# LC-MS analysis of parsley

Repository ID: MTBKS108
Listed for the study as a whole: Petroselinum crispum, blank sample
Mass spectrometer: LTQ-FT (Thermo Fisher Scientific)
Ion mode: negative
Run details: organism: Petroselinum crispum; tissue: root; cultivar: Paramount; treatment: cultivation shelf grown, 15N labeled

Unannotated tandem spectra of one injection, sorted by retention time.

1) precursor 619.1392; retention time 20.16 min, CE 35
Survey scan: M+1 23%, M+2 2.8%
587.2368 100
429.2206 92
543.2459 66
471.3585 37
601.3145 27
525.2827 10
453.2078 9
411.3209 9
575.3044 4
569.2471 4

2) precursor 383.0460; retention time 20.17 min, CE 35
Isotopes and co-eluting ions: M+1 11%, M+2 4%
341.2455 100
191.0703 18
322.9642 14
337.2310 5

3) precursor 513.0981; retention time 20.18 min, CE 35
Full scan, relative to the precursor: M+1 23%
320.9016 100
494.8699 18
309.0102 17
241.0347 15
451.3084 14
397.1479 8
277.0817 7
164.8394 4

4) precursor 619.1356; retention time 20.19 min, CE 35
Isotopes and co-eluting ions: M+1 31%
429.3036 100
587.3370 89
543.3365 56
471.2964 42
601.2176 31
411.3000 10
453.2576 6
525.2504 5
569.2571 5
575.3625 5

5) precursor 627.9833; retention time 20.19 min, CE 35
436.1201 100
565.2210 62
435.2438 27
437.1065 13
261.0090 11
610.1393 11
373.8897 11
234.0814 10
242.3074 9
540.1493 9

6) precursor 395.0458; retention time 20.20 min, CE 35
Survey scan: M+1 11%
351.1146 100
275.0354 30
279.2299 19
377.2200 16
331.3157 16
309.3378 16
191.0586 10
255.2126 9
265.1381 8
359.2681 7

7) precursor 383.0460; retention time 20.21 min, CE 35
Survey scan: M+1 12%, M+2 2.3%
341.2652 100
191.0798 66
322.9995 25
337.2341 12
173.0503 10
279.0931 8
339.1987 8
292.7993 6
338.1602 5

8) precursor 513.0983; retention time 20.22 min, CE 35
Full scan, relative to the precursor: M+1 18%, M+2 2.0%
320.9423 100
495.1841 52
425.1844 20
302.8109 12
401.1873 9
291.0959 6
165.0715 6

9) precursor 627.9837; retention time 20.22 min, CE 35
436.0134 100
577.0402 54
591.3811 31
409.8504 25
538.1080 10
583.8983 7

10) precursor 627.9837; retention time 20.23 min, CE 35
437.0939 100
287.0449 15
436.3405 13
583.9951 9
332.9843 9
243.2094 5

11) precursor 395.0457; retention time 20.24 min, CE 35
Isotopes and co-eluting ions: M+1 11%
359.2732 100
294.9556 41
323.1802 41
191.0764 21

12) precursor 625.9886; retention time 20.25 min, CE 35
436.1760 100
608.9888 48
438.0494 33
529.2715 33
317.2469 20
479.0981 20
524.2416 19
609.6257 15
418.1881 15
540.1808 12

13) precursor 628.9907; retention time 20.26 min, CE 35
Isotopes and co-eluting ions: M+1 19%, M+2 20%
437.0880 100
436.0650 19
566.7137 6
438.2377 5

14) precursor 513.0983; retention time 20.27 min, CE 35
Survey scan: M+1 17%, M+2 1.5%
321.0223 100
495.1866 12
363.0853 9
309.1414 7
275.1787 7
303.1232 7
325.9687 6
411.2797 4

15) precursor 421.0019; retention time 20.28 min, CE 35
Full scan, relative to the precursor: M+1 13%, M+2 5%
190.9688 100
402.9273 5

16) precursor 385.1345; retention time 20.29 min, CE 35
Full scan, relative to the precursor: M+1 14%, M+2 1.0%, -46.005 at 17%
339.1822 100

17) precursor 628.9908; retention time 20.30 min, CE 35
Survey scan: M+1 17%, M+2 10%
437.0085 100
333.0289 8
400.9765 5
525.4697 4

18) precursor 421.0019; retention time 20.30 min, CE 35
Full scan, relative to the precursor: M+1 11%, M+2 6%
190.9266 100
403.0234 6

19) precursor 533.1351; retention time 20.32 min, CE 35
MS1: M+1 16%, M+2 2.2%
514.9557 100
399.0425 48
342.8956 28
233.1560 19

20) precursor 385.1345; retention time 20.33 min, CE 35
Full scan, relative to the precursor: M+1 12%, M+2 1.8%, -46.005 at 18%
339.1784 100

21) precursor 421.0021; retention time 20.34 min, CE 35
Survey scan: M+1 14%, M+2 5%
191.0710 100
403.0664 8

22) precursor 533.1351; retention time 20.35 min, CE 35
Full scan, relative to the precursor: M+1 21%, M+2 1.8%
515.2111 100
402.1675 49
309.2272 44
489.2734 27
445.4492 17
459.0624 15
340.8997 14
443.0009 9

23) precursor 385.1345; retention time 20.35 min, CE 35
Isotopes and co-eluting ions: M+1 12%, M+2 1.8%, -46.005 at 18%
340.2847 100
339.2757 8

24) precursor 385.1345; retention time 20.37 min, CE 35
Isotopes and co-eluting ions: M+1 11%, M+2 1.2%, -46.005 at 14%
339.1848 100

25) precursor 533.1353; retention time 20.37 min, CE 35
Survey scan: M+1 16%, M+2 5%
487.4009 100
445.0632 88
439.3460 81
340.9277 73
401.3015 56
334.2563 54
427.8712 53
429.3540 32

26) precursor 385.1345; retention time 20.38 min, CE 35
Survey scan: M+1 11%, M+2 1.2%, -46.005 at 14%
341.1546 100
340.2656 25
339.2900 6

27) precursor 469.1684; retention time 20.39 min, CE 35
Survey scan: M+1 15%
339.0992 100
385.0880 55
422.8779 38
450.8759 27
365.2437 13
397.4299 9
349.0793 9
275.0290 5

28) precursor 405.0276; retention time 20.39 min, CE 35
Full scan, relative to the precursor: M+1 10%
191.0110 100
387.0763 16
301.0102 8

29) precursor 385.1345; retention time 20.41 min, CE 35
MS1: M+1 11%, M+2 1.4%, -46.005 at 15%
341.2068 100
340.2712 32
339.3589 8

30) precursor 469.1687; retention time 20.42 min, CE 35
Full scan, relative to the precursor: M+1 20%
339.2993 100
385.1281 21
422.8555 16
451.0093 12
364.9709 5

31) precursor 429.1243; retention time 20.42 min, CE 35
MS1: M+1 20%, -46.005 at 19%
383.0597 100
339.2759 17
411.2967 5
341.1737 5

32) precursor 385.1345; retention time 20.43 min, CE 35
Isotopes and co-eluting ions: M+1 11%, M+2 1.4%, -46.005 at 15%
341.1767 100
340.2142 36
339.2695 6

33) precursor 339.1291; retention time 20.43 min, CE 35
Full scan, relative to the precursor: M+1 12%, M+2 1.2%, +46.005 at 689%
207.0563 100
208.0789 36
161.0489 8

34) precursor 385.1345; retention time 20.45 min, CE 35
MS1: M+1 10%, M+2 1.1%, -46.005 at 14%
341.1776 100
340.2162 46
339.3107 9

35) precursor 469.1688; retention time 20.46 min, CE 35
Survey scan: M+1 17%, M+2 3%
339.2883 100
384.9740 61
422.8916 48
450.9200 9
287.3409 4

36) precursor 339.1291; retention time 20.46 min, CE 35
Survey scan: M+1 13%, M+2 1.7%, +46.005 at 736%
207.0663 100
208.1046 17
160.9749 7

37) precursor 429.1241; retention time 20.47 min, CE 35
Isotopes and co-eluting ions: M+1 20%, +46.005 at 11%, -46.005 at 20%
383.0482 100
339.2622 19
341.2756 8
236.9785 4

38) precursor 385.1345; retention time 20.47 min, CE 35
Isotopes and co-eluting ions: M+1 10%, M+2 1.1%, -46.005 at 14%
341.1832 100
340.2397 21
339.1790 5

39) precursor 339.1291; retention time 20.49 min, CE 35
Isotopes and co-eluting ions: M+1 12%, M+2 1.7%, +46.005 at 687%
207.0799 100
208.0469 22
161.0508 9

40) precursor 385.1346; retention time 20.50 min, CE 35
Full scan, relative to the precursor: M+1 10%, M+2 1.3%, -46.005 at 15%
341.1672 100
340.2596 36
339.2919 8

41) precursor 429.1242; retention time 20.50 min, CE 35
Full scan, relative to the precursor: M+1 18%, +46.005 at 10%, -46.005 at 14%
383.0363 100
339.1607 36
341.3424 9

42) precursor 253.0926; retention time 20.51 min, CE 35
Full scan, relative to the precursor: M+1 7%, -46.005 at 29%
207.1272 100
209.0274 10
167.1321 7
150.8854 6
86.9678 6
179.1219 5
233.1353 4

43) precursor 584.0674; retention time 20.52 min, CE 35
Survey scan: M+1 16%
480.2181 100
199.9414 39
394.1102 34
566.2469 23
496.0172 20
494.2326 15
449.9858 6

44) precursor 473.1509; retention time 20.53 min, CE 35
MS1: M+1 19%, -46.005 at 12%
427.1776 100
343.2716 97
341.2497 88
383.4003 50
455.3167 49
453.4320 47
132.8824 34
384.8059 33
340.4217 31
267.2896 22

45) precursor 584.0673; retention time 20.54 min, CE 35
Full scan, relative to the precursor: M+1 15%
480.1595 100
199.9636 33
394.1100 29
566.1393 21
494.2404 15
496.1547 15
450.1493 7

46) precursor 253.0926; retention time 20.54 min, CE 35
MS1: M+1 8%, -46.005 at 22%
207.1475 100
235.0505 13
208.9850 12

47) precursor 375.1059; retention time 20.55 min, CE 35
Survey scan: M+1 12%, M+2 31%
339.2373 100
271.1878 4

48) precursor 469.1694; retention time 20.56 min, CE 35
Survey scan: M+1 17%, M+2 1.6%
339.2286 100
340.3163 14
452.8463 7
378.2307 5
423.9560 5

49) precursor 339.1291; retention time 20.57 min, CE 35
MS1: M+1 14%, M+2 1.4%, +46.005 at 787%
207.0392 100
161.0476 7

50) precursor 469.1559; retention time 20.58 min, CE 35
339.1258 100
423.0230 41
385.0381 29

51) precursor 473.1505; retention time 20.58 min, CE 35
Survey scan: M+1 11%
455.2019 100
343.3341 49
341.1606 37
453.2231 34
339.2339 30
342.1328 26
340.3238 19
427.3112 15
381.2637 13
327.2108 11

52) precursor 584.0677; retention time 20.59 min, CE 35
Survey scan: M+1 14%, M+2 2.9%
480.2173 100
199.9274 53
394.1606 32
566.1804 27
496.0613 19
494.2618 13
450.1697 6
540.0968 5

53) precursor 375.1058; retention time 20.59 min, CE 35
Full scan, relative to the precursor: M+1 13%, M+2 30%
339.1699 100
270.9214 7

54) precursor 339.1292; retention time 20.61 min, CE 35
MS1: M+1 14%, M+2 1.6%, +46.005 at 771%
207.1043 100
160.9711 7

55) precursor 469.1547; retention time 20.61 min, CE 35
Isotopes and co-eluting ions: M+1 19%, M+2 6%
339.1686 100
423.0784 43
385.1422 38

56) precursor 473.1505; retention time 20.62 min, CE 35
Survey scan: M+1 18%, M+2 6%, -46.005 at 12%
453.1116 100
341.2063 60
427.1570 50
342.1769 44
343.1257 44
455.3856 19
401.2631 19
381.2355 16
388.9095 14
339.1781 14

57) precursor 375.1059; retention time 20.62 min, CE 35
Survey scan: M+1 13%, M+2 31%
339.2571 100
271.0012 10
356.9702 4

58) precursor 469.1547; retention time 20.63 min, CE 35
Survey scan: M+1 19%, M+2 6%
339.1464 100
340.2985 30
341.3293 11
451.4982 7
461.0730 5
386.2407 5

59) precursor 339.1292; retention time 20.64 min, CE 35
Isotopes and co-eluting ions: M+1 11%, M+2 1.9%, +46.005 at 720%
207.0836 100
161.0508 8

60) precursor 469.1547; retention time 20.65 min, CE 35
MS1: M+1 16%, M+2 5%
339.2580 100
423.0976 22
385.0125 20
